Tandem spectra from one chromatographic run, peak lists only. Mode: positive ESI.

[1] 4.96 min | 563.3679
# m/z;Abundance
107.084;13
142.042;10
182.092;10
185.082;15
211.132;11
227.128;31
228.129;14
249.111;12
251.134;14
355.201;12
373.188;24
397.224;11
398.217;12
415.235;13
447.279;11
543.277;18
561.337;32
563.368;100

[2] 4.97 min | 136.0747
# m/z;Abundance
93.068;86
107.094;100

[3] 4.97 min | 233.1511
# m/z;Abundance
87.045;23
103.059;23
114.048;25
131.000;21
151.142;20
158.083;18
168.064;18
171.138;21
172.097;100
173.102;17
173.174;18
179.039;20
188.088;20
191.140;20
192.115;19
193.088;21
217.104;21
233.149;79

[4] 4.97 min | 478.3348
# m/z;Abundance
119.083;28
123.080;28
123.119;32
135.116;48
183.078;28
183.101;34
189.126;41
217.099;30
227.127;28
230.142;31
280.138;30
298.275;34
316.286;38
361.750;28
405.254;28
475.245;30
476.260;74
478.333;100

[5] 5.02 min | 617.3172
# m/z;Abundance
109.068;55
135.081;46
139.079;58
144.166;35
157.086;33
167.069;36
171.104;49
191.111;52
227.129;100
228.131;57
245.137;39
411.199;77
415.230;81
419.288;35
463.238;32
581.295;48
583.310;43
615.346;57

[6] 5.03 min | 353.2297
# m/z;Abundance
95.052;10
131.047;10
153.090;13
219.139;12
219.180;11
277.226;11
285.066;12
289.081;10
289.186;10
296.141;10
308.211;11
319.182;12
319.269;11
321.107;11
322.166;10
336.170;11
351.215;18
353.233;100

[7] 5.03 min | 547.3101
# m/z;Abundance
133.106;45
171.102;64
227.124;52
243.138;59
245.136;100
269.117;48
341.191;50
347.187;42
371.241;44
387.197;84
407.204;62
415.229;91
512.330;62
529.302;58
531.319;47
544.339;53
545.309;77
545.347;89

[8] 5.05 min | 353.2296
# m/z;Abundance
109.064;13
139.059;13
141.094;13
149.145;15
155.078;12
167.090;18
185.128;13
186.119;13
192.142;18
195.077;12
209.101;14
230.106;13
231.178;14
283.186;13
291.238;12
310.144;14
351.214;21
353.227;100

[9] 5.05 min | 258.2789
# m/z;Abundance
95.087;18
109.105;8
114.093;8
127.071;9
133.101;9
140.113;8
179.079;9
181.106;9
183.116;10
187.179;8
205.124;8
213.067;10
214.258;10
225.127;9
235.103;9
241.127;11
247.125;12
258.281;100

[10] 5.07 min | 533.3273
# m/z;Abundance
111.079;32
125.094;33
171.101;52
217.143;38
245.139;51
337.208;32
345.222;62
355.215;77
359.237;39
369.223;47
373.217;96
374.225;41
387.239;100
393.224;35
497.315;42
515.309;38
517.314;46
531.298;43

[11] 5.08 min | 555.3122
# m/z;Abundance
89.061;12
99.080;16
139.110;11
143.107;11
152.117;11
156.107;11
195.146;12
227.130;18
295.203;13
343.216;11
388.251;13
395.203;20
459.274;13
500.395;11
536.360;12
536.729;11
539.310;12
555.312;100

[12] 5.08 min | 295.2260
# m/z;Abundance
95.083;65
100.086;48
123.081;59
135.116;51
147.120;45
149.023;100
177.165;61
205.084;54
211.101;50
250.098;49
259.205;70
273.134;47
275.105;48
277.209;48
279.229;84
285.214;49
293.168;54
295.223;72

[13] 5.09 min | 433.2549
# m/z;Abundance
109.107;12
111.045;18
113.063;12
133.065;19
181.101;11
183.108;12
223.065;11
241.130;11
242.191;11
245.132;21
254.140;12
263.160;15
271.166;13
318.199;12
385.194;11
396.687;14
431.240;14
433.257;100

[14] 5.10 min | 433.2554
# m/z;Abundance
121.046;12
133.064;21
212.979;13
221.148;15
241.158;15
245.135;13
261.193;13
266.099;12
273.181;15
297.154;15
326.688;14
335.653;12
339.656;13
377.163;12
389.215;14
431.202;12
431.236;23
433.255;100

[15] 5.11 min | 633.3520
# m/z;Abundance
97.066;48
209.078;48
213.111;45
227.128;100
245.147;31
269.166;31
287.208;48
345.178;32
349.194;37
383.235;31
401.203;47
421.693;33
441.243;32
446.239;38
502.269;38
615.373;31
631.344;62
633.357;62

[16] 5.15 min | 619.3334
# m/z;Abundance
125.062;27
139.075;28
171.105;31
209.173;27
215.135;32
222.157;31
227.129;57
249.940;29
268.221;27
295.146;41
315.174;31
385.220;27
401.212;33
431.228;31
555.310;36
581.317;37
601.319;100
617.356;98

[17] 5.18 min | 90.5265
# m/z;Abundance
79.019;100
81.525;32
88.024;96
90.525;38

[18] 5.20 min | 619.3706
# m/z;Abundance
213.110;38
227.130;70
245.146;36
304.283;37
309.163;45
387.241;35
413.256;41
415.245;43
431.261;40
443.252;35
459.252;46
583.349;100
584.349;43
599.319;59
599.435;35
601.352;56
616.321;37
617.363;71

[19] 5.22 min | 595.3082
# m/z;Abundance
117.094;12
183.096;7
227.128;7
288.135;7
294.149;8
304.110;7
353.120;7
376.230;7
407.205;9
409.213;7
409.222;8
436.190;7
558.344;7
561.350;7
593.327;7
593.337;10
593.359;8
595.308;100

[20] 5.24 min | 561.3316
# m/z;Abundance
93.068;15
171.100;20
207.106;17
227.129;32
355.213;20
371.157;16
400.300;16
415.233;19
415.264;15
523.356;15
526.317;17
529.327;16
543.296;22
543.330;19
544.309;30
547.341;15
559.321;27
561.338;100

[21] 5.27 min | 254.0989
# m/z;Abundance
79.056;28
87.042;23
95.017;25
113.093;21
143.111;26
149.128;24
162.105;22
172.098;61
176.117;21
181.160;29
191.176;22
197.134;23
205.121;29
217.052;20
221.112;19
237.131;23
249.126;22
254.096;100

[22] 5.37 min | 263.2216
# m/z;Abundance
83.021;68
85.070;81
90.892;100
124.083;77
133.088;89
145.108;69
151.096;67
157.030;58
166.106;67
179.108;62
189.022;75
190.136;67
223.175;57
224.134;95
244.066;68
245.148;63
253.086;74
263.219;77

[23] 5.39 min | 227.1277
# m/z;Abundance
83.085;100
101.988;24
114.091;36
121.107;34
123.079;28
127.112;30
133.104;25
136.125;31
150.064;36
150.098;29
153.094;30
156.109;29
164.106;29
183.175;31
200.067;32
204.137;24
209.155;26
227.131;53

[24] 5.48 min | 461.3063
# m/z;Abundance
114.076;5
145.095;6
151.099;6
161.131;6
171.124;7
179.078;6
181.103;6
213.136;5
230.163;6
287.201;5
300.146;6
339.162;6
431.209;5
441.249;6
459.263;12
459.295;6
459.349;8
461.305;100

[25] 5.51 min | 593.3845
# m/z;Abundance
125.070;15
159.117;15
162.079;16
163.076;14
176.080;26
205.084;16
207.100;13
275.128;24
278.220;18
295.036;13
363.218;15
387.238;16
409.178;18
419.198;19
442.193;17
591.275;27
591.321;21
593.382;100

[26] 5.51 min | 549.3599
# m/z;Abundance
111.083;10
115.958;10
183.099;9
216.144;10
219.139;10
237.109;9
249.155;10
282.160;11
347.153;11
353.185;11
398.208;9
411.250;9
431.261;10
475.281;10
531.316;10
547.297;21
547.359;16
549.360;100

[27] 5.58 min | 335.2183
# m/z;Abundance
97.066;27
99.045;23
111.081;21
111.116;20
123.075;21
151.076;23
172.111;21
181.121;20
193.091;21
245.042;23
247.203;27
265.082;25
293.212;26
307.149;23
308.693;23
333.293;21
333.685;24
335.218;100

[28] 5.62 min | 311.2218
# m/z;Abundance
91.054;43
95.085;74
109.101;69
125.097;69
139.110;60
150.132;42
155.072;43
155.175;74
158.123;45
177.057;45
217.157;45
229.208;47
249.227;53
277.216;64
293.171;79
293.210;67
301.191;48
311.225;100

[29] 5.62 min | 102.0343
# m/z;Abundance
79.018;100
79.088;14
79.102;7
79.114;6
80.018;26
87.909;12
88.025;61
100.029;26

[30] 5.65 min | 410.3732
# m/z;Abundance
97.067;10
113.059;10
123.119;10
147.117;11
163.147;16
203.144;10
209.122;13
277.143;10
290.194;12
333.315;14
338.342;14
361.160;10
367.366;14
375.296;11
376.321;18
377.320;23
389.098;11
410.372;100

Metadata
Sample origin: Homo sapiens
Instrument: maXis
Preparation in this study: Swab samples extracted and analysed by LC-MS/MS on a maXis QTOF instrument; samples run in 96-well plates.
Material: skin of right hand
Study: Amazon skin and environmental samples
Tags: Amazon, skin, environment
